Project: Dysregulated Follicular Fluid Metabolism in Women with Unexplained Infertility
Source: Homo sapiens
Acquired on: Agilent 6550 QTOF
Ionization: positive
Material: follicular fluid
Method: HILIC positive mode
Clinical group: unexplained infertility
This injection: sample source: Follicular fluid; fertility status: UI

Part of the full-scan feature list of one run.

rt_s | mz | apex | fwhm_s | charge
49 | 214.1192 | 9.4e2 | 13 | -
60 | 778.5490 | 7.3e3 | 15 | -
60 | 256.2973 | 5.9e3 | 14 | -
62 | 365.2247 | 8.5e3 | 20 | -
62 | 702.5298 | 8.1e3 | 10 | -
62 | 672.5195 | 8.0e3 | 10 | -
62 | 399.3056 | 7.9e3 | 13 | -
62 | 452.3904 | 7.8e3 | 13 | -
62 | 369.2938 | 7.4e3 | 15 | -
62 | 746.5540 | 6.1e3 | 10 | -
62 | 284.2917 | 5.2e3 | 10 | -
62 | 716.5470 | 4.9e3 | 10 | -
66 | 136.1109 | 5.0e3 | 13 | -
68 | 295.2093 | 8.6e3 | 11 | -
68 | 158.1160 | 8.5e3 | 17 | -
68 | 182.1882 | 7.8e3 | 11 | -
68 | 346.3283 | 6.7e3 | 11 | -
68 | 165.1370 | 4.9e3 | 14 | -
68 | 150.1040 | 4.2e3 | 11 | -
70 | 527.2884 | 8.4e3 | 12 | -
70 | 300.1992 | 8.4e3 | 20 | -
70 | 244.2243 | 7.1e3 | 14 | -
70 | 136.0380 | 6.0e3 | 12 | -
70 | 168.0646 | 5.9e3 | 12 | -
70 | 107.0707 | 5.8e3 | 18 | -
70 | 170.6255 | 5.8e3 | 12 | -
70 | 302.1940 | 5.7e3 | 15 | -
70 | 284.2040 | 5.7e3 | 12 | -
70 | 254.1642 | 5.3e3 | 15 | -
70 | 371.2251 | 5.1e3 | 15 | -
70 | 309.1639 | 5.1e3 | 15 | -
70 | 106.0651 | 5.0e3 | 22 | -
73 | 327.1991 | 8.6e3 | 18 | -
73 | 228.1800 | 8.5e3 | 9 | -
73 | 211.1898 | 8.3e3 | 12 | -
73 | 239.1262 | 8.0e3 | 12 | -
73 | 339.3698 | 7.7e3 | 9 | -
73 | 291.1208 | 7.7e3 | 12 | -
73 | 370.4119 | 6.7e3 | 12 | -
73 | 221.1676 | 6.7e3 | 35 | -
73 | 177.1361 | 6.4e3 | 49 | -
73 | 151.0944 | 6.3e3 | 35 | -
73 | 277.1052 | 6.1e3 | 18 | -
73 | 125.1057 | 6.0e3 | 20 | -
73 | 334.1772 | 5.4e3 | 51 | -
73 | 252.1608 | 5.3e3 | 54 | -
73 | 155.1162 | 5.1e3 | 12 | -
73 | 197.1364 | 5.0e3 | 20 | -
73 | 336.1556 | 5.0e3 | 51 | -
73 | 301.1157 | 4.9e3 | 12 | -
73 | 191.1262 | 4.7e3 | 15 | -
73 | 322.1771 | 4.2e3 | 12 | -
73 | 168.1370 | 4.0e3 | 32 | -
73 | 199.1518 | 3.8e3 | 12 | -
76 | 203.0062 | 6.7e3 | 12 | -
76 | 132.0792 | 5.3e3 | 16 | -
76 | 229.1392 | 5.2e3 | 24 | -
76 | 177.1102 | 5.1e3 | 20 | -
76 | 125.0704 | 4.0e3 | 17 | -
76 | 156.1368 | 3.2e3 | 46 | -
80 | 249.1551 | 6.7e3 | 20 | -
80 | 588.5465 | 4.2e3 | 40 | -
80 | 130.0637 | 3.5e3 | 21 | -
80 | 167.1171 | 2.5e3 | 21 | -
83 | 106.0850 | 7.6e3 | 26 | -
83 | 560.5154 | 3.7e3 | 44 | -
83 | 290.2293 | 2.9e3 | 14 | -
83 | 132.1000 | 2.3e3 | 44 | -
83 | 326.3750 | 2.1e3 | 183 | -
83 | 378.3304 | 1.9e3 | 41 | -
83 | 391.2802 | 1.8e3 | 45 | -
86 | 160.1089 | 4.5e3 | 67 | -
86 | 782.4367 | 4.4e3 | 57 | -
86 | 144.1009 | 4.0e3 | 29 | -
86 | 257.0405 | 3.4e3 | 74 | -
86 | 537.3897 | 3.1e3 | 44 | -
86 | 240.1236 | 2.1e3 | 48 | -
86 | 606.5640 | 2.0e3 | 58 | -
86 | 414.2653 | 1.7e3 | 31 | -
86 | 665.4539 | 1.7e3 | 44 | -
86 | 239.0300 | 1.4e3 | 94 | -
90 | 317.1611 | 5.3e3 | 32 | -
90 | 142.1212 | 5.0e3 | 46 | -
90 | 175.0456 | 4.0e3 | 15 | -
90 | 154.0484 | 4.0e3 | 23 | -
90 | 686.4332 | 3.1e3 | 40 | -
90 | 800.4072 | 2.8e3 | 57 | -
90 | 198.8597 | 2.4e3 | 97 | -
90 | 191.9956 | 2.2e3 | 14 | -
90 | 199.1479 | 2.1e3 | 35 | -
90 | 113.0702 | 2.1e3 | 34 | -
94 | 146.1159 | 5.9e3 | 29 | -
94 | 147.0901 | 5.5e3 | 20 | -
94 | 150.1103 | 4.3e3 | 45 | -
94 | 160.0949 | 4.1e3 | 17 | -
94 | 123.0905 | 3.3e3 | 37 | -
94 | 108.0428 | 2.8e3 | 20 | -
94 | 314.7764 | 2.6e3 | 100 | -
94 | 423.1709 | 2.2e3 | 38 | -
94 | 194.0817 | 2.1e3 | 15 | -
94 | 526.8473 | 1.8e3 | 100 | -
94 | 434.6866 | 1.6e3 | 68 | -
94 | 428.6956 | 1.5e3 | 52 | -
97 | 123.1152 | 6.4e3 | 28 | -
97 | 130.0852 | 3.4e3 | 28 | -
97 | 256.0995 | 2.9e3 | 34 | -
97 | 439.3256 | 2.8e3 | 16 | -
97 | 182.0776 | 2.7e3 | 16 | -
97 | 169.1330 | 2.5e3 | 35 | -
97 | 200.1410 | 2.5e3 | 41 | -
97 | 169.0573 | 2.3e3 | 16 | -
97 | 146.0588 | 2.0e3 | 37 | -
97 | 312.7793 | 1.9e3 | 67 | -
97 | 316.7733 | 1.8e3 | 100 | -
97 | 148.0932 | 1.8e3 | 16 | -
97 | 147.0745 | 1.7e3 | 16 | -
97 | 232.0705 | 1.6e3 | 25 | -
97 | 203.0812 | 1.6e3 | 34 | -
97 | 775.4842 | 1.4e3 | 54 | -
97 | 664.5223 | 1.3e3 | 44 | -
97 | 439.3804 | 1.3e3 | 21 | -
97 | 388.1467 | 1.3e3 | 43 | -
102 | 323.1733 | 8.4e3 | 46 | 1
102 | 144.0639 | 7.3e3 | 21 | -
102 | 113.1060 | 5.6e3 | 55 | -
102 | 167.0785 | 5.5e3 | 27 | -
102 | 223.1033 | 4.4e3 | 25 | -
102 | 186.2195 | 3.5e3 | 202 | -
102 | 161.1047 | 3.3e3 | 35 | -
102 | 438.0497 | 2.9e3 | 27 | -
102 | 142.0882 | 2.9e3 | 31 | -
102 | 234.2045 | 2.7e3 | 28 | -
102 | 179.0816 | 2.1e3 | 37 | -
102 | 143.0798 | 2.1e3 | 38 | -
102 | 180.0795 | 2.1e3 | 46 | -
102 | 291.1352 | 1.8e3 | 31 | -
102 | 380.1851 | 1.8e3 | 27 | -
102 | 254.0433 | 1.7e3 | 16 | -
102 | 786.4308 | 1.6e3 | 56 | -
102 | 258.8152 | 1.4e3 | 86 | -
102 | 402.1612 | 1.3e3 | 33 | -
102 | 642.7628 | 1.2e3 | 90 | -
102 | 502.3719 | 1.1e3 | 43 | -
106 | 114.1264 | 6.8e3 | 31 | -
106 | 183.0725 | 6.5e3 | 21 | -
106 | 297.1451 | 5.5e3 | 52 | -
106 | 275.0933 | 4.9e3 | 70 | -
106 | 195.1471 | 3.6e3 | 31 | -
106 | 283.1292 | 3.5e3 | 47 | -
106 | 276.0869 | 3.4e3 | 57 | -
106 | 780.4397 | 3.3e3 | 56 | -
106 | 784.4337 | 3.0e3 | 58 | -
106 | 268.1166 | 2.8e3 | 47 | -
106 | 301.1394 | 2.2e3 | 35 | -
106 | 309.1459 | 2.1e3 | 44 | -
106 | 437.2332 | 2.1e3 | 40 | -
106 | 245.0972 | 2.1e3 | 31 | -
106 | 140.0789 | 1.9e3 | 14 | -
106 | 196.8629 | 1.8e3 | 94 | -
106 | 192.1364 | 1.7e3 | 36 | -
106 | 101.1061 | 1.6e3 | 27 | -
106 | 721.6388 | 1.6e3 | 35 | -
106 | 394.3464 | 1.5e3 | 46 | -
106 | 571.4556 | 1.5e3 | 31 | -
106 | 794.4162 | 1.4e3 | 55 | -
106 | 767.5690 | 1.3e3 | 34 | -
106 | 764.5324 | 1.3e3 | 17 | -
106 | 348.1549 | 1.2e3 | 23 | -
106 | 120.0820 | 1.2e3 | 32 | -
106 | 243.1316 | 1.2e3 | 24 | -
106 | 541.5332 | 1.2e3 | 18 | -
106 | 395.2274 | 1.1e3 | 24 | -
106 | 410.9304 | 1.1e3 | 35 | -
110 | 172.1664 | 7.8e3 | 27 | -
110 | 112.0751 | 7.6e3 | 38 | -
110 | 453.3388 | 7.5e3 | 34 | 1
110 | 416.0682 | 6.6e3 | 31 | 1
110 | 263.1029 | 6.5e3 | 54 | 1
110 | 146.0797 | 5.7e3 | 20 | -
110 | 143.1165 | 5.6e3 | 52 | -
110 | 272.9668 | 4.7e3 | 48 | -
110 | 352.1868 | 4.2e3 | 52 | -
110 | 129.1012 | 4.1e3 | 48 | -
110 | 218.0462 | 3.8e3 | 18 | -
110 | 174.1111 | 3.3e3 | 27 | -
110 | 364.1871 | 3.0e3 | 46 | -
110 | 212.0930 | 2.6e3 | 94 | -
110 | 311.1608 | 2.4e3 | 42 | -
110 | 166.1204 | 2.1e3 | 35 | -
110 | 251.0734 | 2.1e3 | 48 | -
110 | 280.1381 | 2.0e3 | 31 | -
110 | 321.1298 | 2.0e3 | 23 | -
110 | 179.1172 | 1.9e3 | 28 | -
110 | 127.0714 | 1.8e3 | 37 | -
110 | 802.4044 | 1.5e3 | 56 | -
110 | 376.0504 | 1.4e3 | 22 | -
110 | 604.5667 | 1.4e3 | 40 | -
110 | 207.1184 | 1.4e3 | 28 | -
110 | 101.0704 | 1.4e3 | 17 | -
110 | 492.6453 | 1.3e3 | 37 | -
110 | 476.2509 | 1.3e3 | 33 | -
110 | 121.0748 | 1.3e3 | 38 | -
110 | 593.5929 | 1.2e3 | 40 | -
110 | 769.5663 | 1.1e3 | 21 | -
114 | 707.4850 | 4.4e3 | 40 | 1
114 | 309.2354 | 3.9e3 | 43 | -
114 | 430.6926 | 3.2e3 | 69 | -
114 | 246.1320 | 2.9e3 | 22 | -
114 | 432.6895 | 2.9e3 | 70 | -
114 | 355.2784 | 2.8e3 | 66 | -
114 | 589.2897 | 2.6e3 | 35 | -
114 | 311.1239 | 2.5e3 | 33 | -
114 | 446.2387 | 2.2e3 | 19 | -
114 | 265.1187 | 1.7e3 | 14 | -
114 | 185.1340 | 1.7e3 | 22 | -
114 | 581.5677 | 1.7e3 | 29 | -
114 | 609.5997 | 1.6e3 | 14 | -
114 | 721.5019 | 1.5e3 | 36 | -
114 | 506.6218 | 1.2e3 | 86 | -
114 | 812.3882 | 1.2e3 | 41 | -
114 | 162.0735 | 1.2e3 | 20 | -
114 | 226.1349 | 1.2e3 | 25 | -
117 | 118.1212 | 7.1e3 | 33 | -
117 | 133.0745 | 5.4e3 | 29 | -
117 | 798.4103 | 3.3e3 | 59 | -
117 | 272.0840 | 2.8e3 | 54 | -
117 | 369.2942 | 2.1e3 | 49 | -
117 | 293.0167 | 2.1e3 | 63 | -
117 | 446.6663 | 1.5e3 | 94 | -
117 | 816.3811 | 1.5e3 | 32 | -
117 | 126.0544 | 1.4e3 | 118 | -
117 | 528.8428 | 1.2e3 | 36 | -
117 | 310.9225 | 1.2e3 | 71 | -
117 | 272.1493 | 1.1e3 | 16 | -
121 | 244.0559 | 2.4e3 | 19 | -
121 | 814.3841 | 1.4e3 | 43 | -
121 | 545.3974 | 1.2e3 | 20 | -
121 | 788.4992 | 1.1e3 | 20 | -
125 | 399.3041 | 4.6e3 | 38 | 1
125 | 796.4129 | 2.9e3 | 58 | -
125 | 457.3457 | 2.8e3 | 48 | -
125 | 413.3200 | 2.8e3 | 45 | 1
125 | 531.3829 | 2.6e3 | 23 | -
125 | 473.3410 | 2.2e3 | 67 | -
125 | 501.3720 | 1.6e3 | 39 | -
125 | 791.4579 | 1.1e3 | 23 | -
125 | 488.3589 | 1.1e3 | 17 | -
125 | 481.2591 | 1.0e3 | 9 | -
125 | 507.3237 | 9.1e2 | 9 | -
125 | 649.4408 | 8.4e2 | 9 | -
126 | 136.0601 | 6.6e3 | 28 | -
126 | 162.1104 | 5.0e3 | 28 | -
126 | 517.3653 | 1.8e3 | 23 | -
126 | 444.3326 | 1.5e3 | 69 | -
126 | 605.4160 | 1.3e3 | 19 | -
126 | 388.7081 | 1.2e3 | 59 | -
126 | 114.8915 | 9.3e2 | 17 | -
126 | 463.2984 | 8.4e2 | 9 | -
127 | 298.0941 | 6.5e3 | 24 | -
127 | 575.4079 | 2.0e3 | 21 | -
127 | 619.4327 | 1.6e3 | 20 | -
127 | 264.1424 | 1.4e3 | 13 | -
127 | 561.3900 | 1.3e3 | 24 | -
127 | 289.2456 | 1.0e3 | 22 | -
127 | 112.1104 | 8.6e2 | 13 | -
127 | 795.4517 | 8.2e2 | 17 | -
130 | 250.0889 | 4.1e3 | 16 | -
130 | 140.1414 | 8.6e2 | 15 | -
134 | 776.5852 | 8.1e2 | 18 | -
135 | 545.1677 | 1.1e3 | 33 | -
135 | 547.1652 | 1.1e3 | 33 | -
135 | 620.4342 | 8.4e2 | 12 | -
136 | 140.0688 | 3.3e3 | 73 | -
137 | 154.0957 | 2.8e3 | 30 | -
137 | 234.9634 | 2.6e3 | 9 | -
137 | 258.9988 | 1.8e3 | 16 | -
137 | 588.4048 | 1.2e3 | 36 | -
137 | 256.2970 | 1.0e3 | 26 | -
138 | 429.1174 | 1.5e3 | 8 | -
138 | 139.0489 | 9.8e2 | 50 | -
139 | 371.1593 | 5.8e3 | 12 | -
139 | 357.1437 | 4.2e3 | 13 | -
139 | 385.1747 | 2.3e3 | 12 | -
142 | 457.1830 | 1.2e3 | 25 | -
142 | 216.9208 | 8.5e2 | 20 | -
147 | 381.2023 | 5.3e3 | 17 | 1
147 | 395.2180 | 3.2e3 | 19 | -
147 | 204.1383 | 2.8e3 | 20 | -
147 | 220.1158 | 2.2e3 | 24 | -
147 | 202.1049 | 1.8e3 | 46 | -
147 | 452.7977 | 1.3e3 | 16 | -
147 | 200.0355 | 1.0e3 | 27 | -
147 | 292.9379 | 9.0e2 | 12 | -
147 | 295.0164 | 8.2e2 | 24 | -
149 | 348.8991 | 2.6e3 | 20 | -
149 | 276.9256 | 2.4e3 | 19 | -
149 | 234.9416 | 2.4e3 | 16 | -
149 | 290.9412 | 2.2e3 | 21 | -
149 | 336.8808 | 1.9e3 | 17 | -
149 | 248.9569 | 1.9e3 | 22 | -
149 | 392.8417 | 1.8e3 | 16 | -
149 | 408.8534 | 1.4e3 | 19 | -
149 | 510.7556 | 1.1e3 | 12 | -
149 | 568.7132 | 1.0e3 | 12 | -
149 | 431.0367 | 1.0e3 | 12 | -
149 | 284.3283 | 9.7e2 | 102 | -
150 | 334.8842 | 2.9e3 | 20 | -
150 | 147.1129 | 2.1e3 | 90 | -
150 | 394.8391 | 1.6e3 | 15 | -
150 | 350.8955 | 1.4e3 | 20 | -
150 | 406.8581 | 1.3e3 | 12 | -
150 | 466.8125 | 9.6e2 | 16 | -
150 | 309.0950 | 9.3e2 | 24 | -
150 | 400.3075 | 9.2e2 | 24 | -
151 | 564.3540 | 9.7e2 | 62 | -
154 | 806.5623 | 3.5e3 | 29 | 1
154 | 282.1176 | 2.3e3 | 20 | -
154 | 289.1202 | 1.8e3 | 44 | -
154 | 222.0197 | 1.6e3 | 39 | -
154 | 400.0739 | 1.2e3 | 22 | -
158 | 184.0624 | 4.9e3 | 19 | -
158 | 206.0441 | 3.1e3 | 24 | -
158 | 337.1403 | 2.0e3 | 24 | -
158 | 834.6005 | 1.4e3 | 38 | -
158 | 238.0584 | 1.4e3 | 22 | -
158 | 144.9805 | 1.3e3 | 13 | -
158 | 278.0427 | 1.3e3 | 22 | -
158 | 150.0758 | 1.2e3 | 20 | -
158 | 371.3228 | 1.2e3 | 22 | -
158 | 568.4535 | 1.2e3 | 18 | -
158 | 407.1916 | 1.1e3 | 25 | -
158 | 349.0802 | 1.1e3 | 16 | -
158 | 427.1727 | 1.0e3 | 16 | -
158 | 210.0855 | 9.9e2 | 22 | -
158 | 265.0005 | 9.4e2 | 25 | -
158 | 140.0795 | 9.0e2 | 29 | -
158 | 390.7058 | 8.2e2 | 19 | -
160 | 251.0321 | 7.7e3 | 94 | 1
160 | 222.0826 | 7.3e3 | 23 | -
160 | 782.5627 | 6.4e3 | 21 | 1
160 | 183.0745 | 4.0e3 | 20 | -
160 | 159.0460 | 2.9e3 | 91 | -
160 | 810.5926 | 2.5e3 | 27 | 1
160 | 354.1668 | 2.5e3 | 31 | -
160 | 808.5754 | 1.8e3 | 33 | 1
160 | 804.5440 | 1.6e3 | 25 | -
160 | 200.0993 | 1.4e3 | 20 | -
160 | 155.0798 | 1.3e3 | 27 | -
160 | 127.0842 | 1.3e3 | 53 | -
160 | 265.0484 | 1.2e3 | 24 | -
160 | 185.1348 | 1.2e3 | 66 | -
160 | 355.1636 | 1.2e3 | 20 | -
160 | 767.5685 | 1.2e3 | 19 | -
160 | 610.6172 | 1.2e3 | 24 | -
160 | 541.4432 | 1.2e3 | 68 | -
160 | 404.1457 | 1.0e3 | 30 | -
160 | 263.0730 | 9.8e2 | 48 | -
160 | 762.6066 | 8.9e2 | 22 | -
160 | 230.1727 | 8.3e2 | 22 | -
162 | 237.0584 | 6.5e3 | 111 | -
162 | 204.0667 | 3.4e3 | 29 | -
162 | 784.5764 | 3.0e3 | 28 | 1
162 | 172.1310 | 2.5e3 | 30 | -
162 | 736.5362 | 2.2e3 | 70 | 1
162 | 240.2299 | 1.9e3 | 30 | -
162 | 112.8945 | 1.9e3 | 90 | -
162 | 127.0714 | 1.5e3 | 27 | -
162 | 218.0835 | 1.4e3 | 27 | -
162 | 326.1725 | 1.3e3 | 22 | -
162 | 581.5670 | 1.3e3 | 17 | -
162 | 366.1692 | 1.3e3 | 24 | -
162 | 347.1219 | 1.3e3 | 38 | -
162 | 397.1621 | 1.2e3 | 20 | -
162 | 425.2028 | 1.2e3 | 23 | -
162 | 321.1639 | 1.2e3 | 26 | -
162 | 335.2153 | 1.1e3 | 16 | -
162 | 323.1721 | 1.1e3 | 19 | -
162 | 439.2175 | 1.1e3 | 16 | -
162 | 397.2087 | 1.0e3 | 29 | -
162 | 644.7600 | 1.0e3 | 29 | -
162 | 123.0536 | 1.0e3 | 19 | -
162 | 213.1316 | 9.7e2 | 17 | -
162 | 504.6239 | 9.6e2 | 17 | -
162 | 334.1081 | 9.5e2 | 32 | -
162 | 772.5248 | 8.8e2 | 23 | -
162 | 564.5788 | 8.2e2 | 14 | -
162 | 297.2369 | 8.2e2 | 40 | -
162 | 376.1480 | 8.0e2 | 26 | -
162 | 300.1991 | 7.7e2 | 58 | -
166 | 758.5634 | 8.5e3 | 23 | 1
166 | 786.5940 | 3.4e3 | 26 | 1
166 | 540.4327 | 3.1e3 | 16 | -
166 | 156.1016 | 3.0e3 | 28 | -
166 | 780.5467 | 2.3e3 | 32 | 1
166 | 380.1848 | 2.3e3 | 25 | -
166 | 192.1210 | 2.2e3 | 30 | -
166 | 421.2086 | 1.8e3 | 35 | -
166 | 343.2925 | 1.7e3 | 30 | -
166 | 337.1722 | 1.5e3 | 22 | -
166 | 311.1605 | 1.5e3 | 35 | -
